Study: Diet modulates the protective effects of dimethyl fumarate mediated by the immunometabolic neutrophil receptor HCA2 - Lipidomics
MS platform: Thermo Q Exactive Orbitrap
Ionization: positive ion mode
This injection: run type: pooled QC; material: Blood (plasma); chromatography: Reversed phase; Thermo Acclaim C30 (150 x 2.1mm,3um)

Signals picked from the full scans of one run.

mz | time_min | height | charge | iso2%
403.183 | 1.81 | 1.9e5 | - | -
680.106 | 1.81 | 1.7e5 | - | -
635.745 | 1.81 | 1.6e5 | - | -
901.077 | 1.83 | 2.0e5 | - | -
679.435 | 1.86 | 2.0e5 | 1 | -
394.292 | 1.86 | 1.8e5 | - | -
878.562 | 1.88 | 2.3e5 | - | -
370.292 | 1.90 | 5.7e5 | 1 | -
466.289 | 1.92 | 2.9e5 | 1 | -
534.315 | 1.92 | 2.0e5 | 1 | -
335.217 | 1.95 | 7.9e5 | 1 | -
351.190 | 1.95 | 3.3e5 | 1 | -
834.538 | 1.95 | 2.0e5 | - | -
413.284 | 1.95 | 1.9e5 | 1 | -
768.197 | 1.97 | 2.4e5 | 1 | 70
439.274 | 2.00 | 1.2e6 | - | -
396.308 | 2.02 | 1.8e5 | 1 | -
389.970 | 2.11 | 3.1e5 | - | -
305.245 | 2.14 | 3.2e5 | - | -
536.332 | 2.14 | 2.5e5 | 1 | -
514.288 | 2.14 | 2.2e5 | 1 | -
566.321 | 2.16 | 1.0e6 | - | -
588.302 | 2.16 | 1.7e5 | 1 | -
542.321 | 2.18 | 6.7e6 | 1 | 7
455.270 | 2.18 | 5.3e6 | 1 | 4
372.308 | 2.18 | 1.7e6 | 1 | -
564.303 | 2.18 | 9.9e5 | 1 | -
394.329 | 2.18 | 8.6e5 | 1 | -
505.230 | 2.18 | 3.2e5 | - | -
580.277 | 2.18 | 3.1e5 | 1 | -
524.310 | 2.18 | 1.7e5 | - | -
492.306 | 2.24 | 6.4e5 | 1 | -
755.467 | 2.24 | 2.8e5 | - | -
383.201 | 2.24 | 2.3e5 | - | -
812.523 | 2.24 | 2.1e5 | - | -
858.276 | 2.24 | 2.0e5 | - | -
880.793 | 2.24 | 2.0e5 | - | -
540.303 | 2.26 | 3.4e6 | 1 | -
739.493 | 2.26 | 1.3e6 | 1 | -
556.277 | 2.26 | 6.9e5 | 1 | -
700.692 | 2.26 | 2.2e5 | - | -
361.271 | 2.26 | 1.9e5 | - | -
678.427 | 2.26 | 1.9e5 | - | -
450.295 | 2.30 | 1.9e6 | - | -
431.214 | 2.30 | 1.9e6 | 1 | -
481.230 | 2.30 | 1.1e6 | 1 | -
500.311 | 2.30 | 6.6e5 | 1 | -
1007.601 | 2.30 | 5.2e5 | - | -
914.315 | 2.30 | 3.2e5 | - | -
935.606 | 2.30 | 3.1e5 | - | -
856.550 | 2.30 | 2.5e5 | 2 | -
924.569 | 2.30 | 2.1e5 | - | -
490.288 | 2.33 | 7.4e6 | 1 | 3
506.262 | 2.33 | 1.4e6 | 1 | -
398.324 | 2.33 | 9.6e5 | - | -
603.289 | 2.33 | 9.0e5 | - | -
621.300 | 2.33 | 9.0e5 | 1 | -
471.265 | 2.33 | 8.0e5 | - | -
506.321 | 2.33 | 5.8e5 | - | -
924.820 | 2.33 | 3.9e5 | 1 | -
325.319 | 2.33 | 3.2e5 | - | -
892.555 | 2.33 | 2.9e5 | - | -
969.094 | 2.33 | 2.8e5 | - | -
904.896 | 2.33 | 2.8e5 | - | -
857.270 | 2.33 | 2.4e5 | - | -
879.066 | 2.33 | 1.9e5 | - | -
980.104 | 2.33 | 1.8e5 | - | -
767.231 | 2.33 | 1.7e5 | - | -
919.572 | 2.36 | 3.0e5 | - | -
1033.616 | 2.39 | 1.3e6 | - | -
983.602 | 2.39 | 1.2e6 | - | -
1057.617 | 2.39 | 1.2e6 | 1 | -
961.619 | 2.39 | 6.7e5 | - | -
936.327 | 2.39 | 5.0e5 | - | -
788.742 | 2.39 | 3.6e5 | - | -
946.832 | 2.39 | 3.4e5 | - | -
831.854 | 2.39 | 3.2e5 | - | -
777.486 | 2.39 | 2.9e5 | - | -
1083.633 | 2.42 | 3.8e6 | 1 | -
606.292 | 2.42 | 3.4e6 | 1 | -
531.245 | 2.42 | 3.2e6 | 1 | -
457.230 | 2.42 | 2.7e6 | 1 | -
1009.618 | 2.42 | 2.5e6 | - | -
1157.649 | 2.42 | 2.1e6 | 1 | -
532.277 | 2.42 | 1.7e6 | 1 | -
1011.634 | 2.42 | 1.5e6 | - | -
884.552 | 2.42 | 8.8e5 | - | -
914.238 | 2.42 | 6.5e5 | - | -
1035.633 | 2.47 | 6.7e6 | 1 | -
550.326 | 2.47 | 3.1e6 | 1 | -
476.311 | 2.47 | 2.6e6 | - | -
1013.651 | 2.51 | 8.5e6 | 1 | 20
1133.648 | 2.51 | 7.2e6 | 1 | 49
1059.633 | 2.51 | 6.8e6 | 1 | -
512.332 | 2.51 | 5.1e6 | 1 | -
1125.621 | 2.51 | 1.8e6 | - | -
526.290 | 2.51 | 1.8e6 | - | -
869.208 | 2.51 | 1.4e6 | 3 | -
957.591 | 2.51 | 1.4e6 | - | -
507.245 | 2.54 | 6.5e6 | - | -
582.292 | 2.54 | 5.7e6 | 1 | -
424.339 | 2.54 | 1.6e6 | - | -
1604.978 | 2.59 | 7.0e6 | 1 | 50
1628.973 | 2.59 | 1.9e6 | - | -
502.289 | 2.63 | 5.1e6 | 1 | -
1333.311 | 2.63 | 1.9e6 | 2 | -
1074.653 | 2.63 | 1.7e6 | - | -
898.558 | 2.63 | 1.2e6 | 3 | -
337.271 | 2.63 | 1.1e6 | - | -
1321.813 | 2.67 | 4.9e6 | - | -
1001.650 | 2.67 | 4.5e6 | - | -
913.567 | 2.67 | 1.6e6 | - | -
892.052 | 2.67 | 1.4e6 | - | -
558.292 | 2.71 | 5.5e6 | 1 | -
1077.623 | 2.71 | 4.4e6 | 1 | 77
1062.151 | 2.71 | 3.6e6 | 1 | -
1129.634 | 2.71 | 1.9e6 | - | -
881.549 | 2.71 | 1.1e6 | - | -
478.290 | 2.74 | 4.5e6 | 1 | -
974.600 | 2.74 | 3.0e6 | - | -
903.812 | 2.74 | 9.4e5 | - | -
399.207 | 2.79 | 2.0e6 | - | -
1112.664 | 2.79 | 1.4e6 | - | -
822.516 | 2.82 | 1.5e6 | - | -
833.273 | 2.82 | 7.7e5 | - | -
1140.702 | 2.82 | 6.9e5 | - | -
508.336 | 2.86 | 8.5e6 | 1 | -
1037.647 | 2.86 | 8.2e6 | 1 | -
756.226 | 2.86 | 3.0e6 | - | -
789.497 | 2.86 | 1.9e6 | - | -
800.252 | 2.86 | 1.9e6 | 2 | -
811.258 | 2.86 | 1.5e6 | - | -
822.265 | 2.86 | 1.5e6 | - | -
703.118 | 2.86 | 1.4e6 | 3 | -
778.993 | 2.86 | 1.3e6 | - | -
767.735 | 2.86 | 1.1e6 | 2 | -
800.000 | 2.86 | 8.7e5 | 2 | -
833.524 | 2.86 | 8.6e5 | - | -
920.241 | 2.86 | 8.1e5 | - | -
530.318 | 2.86 | 7.3e5 | - | -
844.525 | 2.86 | 7.1e5 | - | -
804.983 | 2.86 | 4.7e5 | - | -
400.339 | 2.90 | 3.9e6 | 1 | -
778.240 | 2.90 | 2.1e6 | 2 | -
1091.695 | 2.90 | 1.7e6 | 1 | -
1137.677 | 2.90 | 1.6e6 | - | -
745.722 | 2.90 | 1.4e6 | 2 | -
1046.315 | 2.90 | 1.1e6 | - | -
993.282 | 2.90 | 9.5e5 | - | -
717.794 | 2.90 | 8.4e5 | 3 | -
657.168 | 2.90 | 7.4e5 | - | -
848.780 | 2.90 | 6.9e5 | - | -
988.621 | 2.90 | 6.3e5 | - | -
534.292 | 2.94 | 4.2e6 | - | -
509.260 | 2.94 | 3.4e6 | - | -
745.219 | 2.94 | 3.3e6 | 1 | -
528.341 | 2.94 | 2.7e6 | - | -
745.471 | 2.94 | 2.6e6 | 1 | -
712.200 | 2.94 | 2.6e6 | - | -
789.245 | 2.94 | 2.2e6 | 2 | -
533.260 | 2.94 | 2.0e6 | - | -
936.097 | 2.94 | 1.9e6 | - | -
959.270 | 2.94 | 1.8e6 | - | -
552.340 | 2.94 | 1.7e6 | - | -
630.076 | 2.94 | 1.7e6 | - | -
673.768 | 2.94 | 1.6e6 | - | -
835.522 | 2.94 | 1.6e6 | - | -
944.595 | 2.94 | 1.5e6 | 3 | -
811.008 | 2.94 | 1.4e6 | - | -
688.443 | 2.94 | 1.4e6 | 3 | -
689.936 | 2.94 | 1.4e6 | 2 | -
988.285 | 2.94 | 1.4e6 | - | -
690.689 | 2.94 | 1.2e6 | - | -
916.252 | 2.94 | 1.2e6 | - | -
644.417 | 2.94 | 1.2e6 | - | -
974.283 | 2.94 | 1.0e6 | - | -
608.307 | 2.94 | 9.0e5 | - | -
979.619 | 2.94 | 8.8e5 | - | -
863.318 | 2.94 | 8.6e5 | - | -
935.251 | 2.94 | 7.8e5 | 3 | -
789.999 | 2.94 | 7.2e5 | - | -
660.096 | 2.94 | 6.3e5 | - | -
913.905 | 2.99 | 5.6e6 | 3 | -
899.898 | 2.99 | 5.5e6 | 1 | -
869.879 | 2.99 | 4.5e6 | 3 | -
928.581 | 2.99 | 4.3e6 | 3 | -
943.255 | 2.99 | 3.8e6 | 3 | -
885.558 | 2.99 | 3.3e6 | 3 | -
891.570 | 2.99 | 3.3e6 | 2 | -
957.930 | 2.99 | 2.8e6 | 3 | -
856.207 | 2.99 | 2.5e6 | 3 | -
723.207 | 2.99 | 2.5e6 | - | -
755.975 | 2.99 | 2.4e6 | 2 | -
914.086 | 2.99 | 2.4e6 | - | -
722.956 | 2.99 | 2.3e6 | 2 | -
972.606 | 2.99 | 2.1e6 | 3 | -
915.917 | 2.99 | 2.0e6 | - | -
930.592 | 2.99 | 1.7e6 | - | -
987.282 | 2.99 | 1.6e6 | 3 | -
615.066 | 2.99 | 1.5e6 | - | -
